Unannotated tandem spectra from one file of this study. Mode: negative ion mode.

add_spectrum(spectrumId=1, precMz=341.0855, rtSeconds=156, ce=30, data=[(96.8607,37),(165.0379,100),(195.0483,62),(341.0852,62)])

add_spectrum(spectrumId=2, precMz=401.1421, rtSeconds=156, data=[(401.1424,100)])

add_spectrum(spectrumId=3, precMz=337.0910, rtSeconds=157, data=[(161.0422,1),(163.0368,30),(164.0397,2),(165.0370,2),(167.0325,1),(337.0911,100)])

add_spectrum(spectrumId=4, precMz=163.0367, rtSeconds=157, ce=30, data=[(119.0473,100),(163.0371,11)])

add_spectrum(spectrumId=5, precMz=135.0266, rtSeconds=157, data=[(135.0268,100)])

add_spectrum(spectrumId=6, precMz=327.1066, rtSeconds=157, data=[(135.0268,42),(136.0299,1),(137.0211,4),(145.0113,4),(161.0422,2),(163.0368,42),(164.0397,3),(165.0370,3),(167.0325,1),(327.1067,100)])

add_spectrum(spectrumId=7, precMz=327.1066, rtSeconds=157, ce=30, data=[(96.8601,55),(147.0420,100),(327.1056,98)])

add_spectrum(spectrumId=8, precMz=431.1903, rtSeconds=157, data=[(431.1905,100)])

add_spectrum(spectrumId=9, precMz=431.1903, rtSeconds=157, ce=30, data=[(96.8565,68),(96.8628,76),(137.0212,100)])

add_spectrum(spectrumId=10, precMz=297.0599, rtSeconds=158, data=[(297.0601,100)])

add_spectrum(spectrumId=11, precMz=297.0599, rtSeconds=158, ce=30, data=[(75.0061,8),(135.0270,100),(179.0313,4)])

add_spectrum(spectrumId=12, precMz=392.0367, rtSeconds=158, data=[(391.0295,2),(392.0371,100)])

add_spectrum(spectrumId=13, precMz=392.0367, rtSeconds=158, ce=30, data=[(96.8592,55),(169.0108,100),(300.9983,47)])

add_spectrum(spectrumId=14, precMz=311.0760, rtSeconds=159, data=[(193.0478,7),(194.0508,1),(311.0762,100)])

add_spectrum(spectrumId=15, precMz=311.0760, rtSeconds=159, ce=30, data=[(73.0271,3),(87.0059,7),(117.0162,13),(117.0310,3),(134.0344,44),(135.0272,9),(149.0577,8),(178.0235,5),(193.0478,100)])

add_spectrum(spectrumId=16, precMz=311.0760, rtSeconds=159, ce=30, data=[(73.0270,4),(75.0062,8),(87.0059,4),(96.8617,4),(117.0164,10),(134.0344,40),(135.0269,95),(149.0575,8),(193.0478,100)])

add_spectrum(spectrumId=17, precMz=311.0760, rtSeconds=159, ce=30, data=[(96.8595,32),(134.0340,31),(135.0269,100),(193.0483,64)])

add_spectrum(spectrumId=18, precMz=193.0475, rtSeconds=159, data=[(193.0478,100)])

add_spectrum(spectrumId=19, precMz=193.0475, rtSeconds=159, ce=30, data=[(96.8608,20),(134.0344,100),(178.0235,28),(193.0478,15)])

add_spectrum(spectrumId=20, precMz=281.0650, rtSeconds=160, data=[(281.0653,100)])

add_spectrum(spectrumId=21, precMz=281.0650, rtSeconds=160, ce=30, data=[(117.0163,12),(119.0471,35),(135.0267,100),(163.0368,86)])

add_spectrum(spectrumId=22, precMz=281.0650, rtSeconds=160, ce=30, data=[(96.8615,23),(119.0317,100),(161.0215,82)])

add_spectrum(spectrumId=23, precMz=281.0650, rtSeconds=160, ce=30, data=[(96.8617,100),(119.0323,44),(119.0468,32),(135.0273,62),(163.0364,100)])

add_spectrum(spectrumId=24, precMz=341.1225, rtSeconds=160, data=[(341.1224,100)])

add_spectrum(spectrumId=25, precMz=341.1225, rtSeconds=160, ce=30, data=[(179.0691,100)])

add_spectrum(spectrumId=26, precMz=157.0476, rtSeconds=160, data=[(157.0477,100)])

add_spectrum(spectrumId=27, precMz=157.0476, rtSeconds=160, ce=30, data=[(113.0579,100),(157.0477,8)])

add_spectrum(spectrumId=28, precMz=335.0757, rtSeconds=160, data=[(335.0757,100)])

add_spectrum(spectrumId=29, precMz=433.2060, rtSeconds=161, data=[(133.0116,34),(177.0162,6),(295.0446,100),(296.0474,11),(433.2066,57)])

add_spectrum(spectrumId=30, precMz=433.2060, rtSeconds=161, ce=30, data=[(96.8557,32),(96.8626,100)])

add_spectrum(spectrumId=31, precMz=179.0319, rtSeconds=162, data=[(133.0116,100),(179.0322,100)])

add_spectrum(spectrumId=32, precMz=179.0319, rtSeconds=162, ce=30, data=[(135.0424,100),(179.0318,17)])

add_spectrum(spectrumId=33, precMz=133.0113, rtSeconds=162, data=[(129.0159,1),(133.0116,100)])

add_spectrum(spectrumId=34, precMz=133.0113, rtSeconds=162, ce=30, data=[(71.0115,72),(72.9906,16),(115.0008,100)])

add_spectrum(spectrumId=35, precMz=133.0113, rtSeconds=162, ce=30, data=[(71.0111,77),(72.1855,78),(96.8585,100),(115.0009,90)])

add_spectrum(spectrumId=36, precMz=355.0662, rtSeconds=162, data=[(351.0713,1),(355.0662,100)])

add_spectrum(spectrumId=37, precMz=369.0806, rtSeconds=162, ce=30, data=[(223.0433,100)])

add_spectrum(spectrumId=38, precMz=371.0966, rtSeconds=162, data=[(371.0966,100)])

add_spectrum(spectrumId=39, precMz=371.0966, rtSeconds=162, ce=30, data=[(72.4725,60),(96.8576,100),(96.8642,52)])

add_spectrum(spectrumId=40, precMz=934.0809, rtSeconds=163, data=[(133.0109,2),(135.0263,1),(163.0365,1),(172.0943,2),(179.0316,5),(191.0165,3),(193.0473,1),(281.0639,1),(289.0692,1),(295.0436,6),(296.0464,1),(297.0596,1),(311.0748,6),(312.0773,1),(341.0844,1),(355.0656,3),(355.1018,3),(369.0800,1),(371.0960,1),(431.1880,2),(433.2035,2),(467.0313,1),(563.1371,1),(622.3745,1),(622.7054,1),(623.0380,1),(783.0657,1),(934.0835,100)])

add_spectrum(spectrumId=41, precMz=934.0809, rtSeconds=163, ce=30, data=[(229.0108,4),(275.0176,7),(299.9885,7),(300.9963,100),(314.9750,11),(315.9844,4),(633.0690,12),(934.0714,11)])

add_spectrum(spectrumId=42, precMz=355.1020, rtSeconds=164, data=[(157.0474,3),(161.0421,1),(163.0366,9),(164.0395,1),(165.0367,1),(355.1025,100)])

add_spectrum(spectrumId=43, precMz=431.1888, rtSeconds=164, data=[(355.1025,100),(356.1063,13),(401.1054,17),(431.1894,24)])

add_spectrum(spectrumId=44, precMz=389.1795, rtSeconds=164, data=[(250.0696,8),(251.0739,1),(389.1797,100)])

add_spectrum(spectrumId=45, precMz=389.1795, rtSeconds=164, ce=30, data=[(59.0117,40),(389.1789,100)])

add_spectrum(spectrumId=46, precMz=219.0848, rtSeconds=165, data=[(219.0851,100)])

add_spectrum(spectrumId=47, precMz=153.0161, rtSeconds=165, data=[(133.0258,5),(135.0266,7),(137.0211,4),(141.0171,2),(143.0219,2),(145.0116,3),(145.0264,5),(149.0213,2),(153.0163,100)])

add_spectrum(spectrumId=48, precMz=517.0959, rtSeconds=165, data=[(153.0163,9),(323.0755,10),(433.2061,100),(517.0964,20)])

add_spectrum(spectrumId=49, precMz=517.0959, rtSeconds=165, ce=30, data=[(85.0266,100),(355.0643,50)])

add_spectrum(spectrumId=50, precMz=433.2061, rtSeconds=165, data=[(293.0282,2),(323.0755,10),(324.0785,1),(433.2061,100)])

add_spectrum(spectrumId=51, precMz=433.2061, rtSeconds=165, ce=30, data=[(96.8557,14),(96.8625,42),(299.9887,92),(300.9970,100)])
